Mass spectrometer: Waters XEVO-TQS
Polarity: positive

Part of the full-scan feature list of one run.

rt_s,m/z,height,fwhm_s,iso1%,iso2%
6,362.666,2.8e7,6,-,-
8,240.266,2.8e7,6,-,-
11,833.074,2.7e7,9,-,-
18,694.756,2.9e7,19,-,-
18,459.775,2.8e7,8,-,-
18,833.138,2.7e7,9,-,-
19,692.323,3.0e7,10,-,-
21,515.850,2.6e7,22,-,-
22,240.202,3.1e7,73,-,-
22,408.693,2.9e7,9,-,-
23,832.626,2.8e7,11,-,-
24,536.013,2.9e7,56,-,-
26,535.821,2.9e7,51,-,-
26,736.680,2.8e7,29,-,-
27,832.882,3.0e7,47,-,-
29,715.814,3.1e7,27,-,-
29,240.330,3.0e7,14,-,-
29,833.842,2.6e7,15,-,-
31,240.138,2.9e7,26,-,-
31,760.299,2.7e7,32,-,-
32,737.193,3.0e7,27,-,-
32,694.692,2.8e7,18,-,-
33,303.644,4.5e7,30,-,-
39,833.074,2.9e7,35,-,-
40,715.942,2.9e7,11,-,-
40,240.074,2.8e7,8,-,-
42,515.850,3.0e7,6,-,-
42,535.949,2.9e7,43,-,-
42,715.878,2.8e7,7,-,-
43,240.010,2.8e7,23,-,-
43,833.138,2.8e7,17,-,-
45,832.690,2.9e7,47,-,-
45,831.602,2.9e7,32,-,-
45,832.498,2.7e7,8,-,-
45,832.306,2.6e7,17,-,-
47,736.680,2.9e7,35,-,-
47,715.686,2.8e7,53,-,-
49,694.628,3.0e7,45,-,-
49,715.942,2.9e7,13,-,-
49,832.946,2.9e7,49,-,-
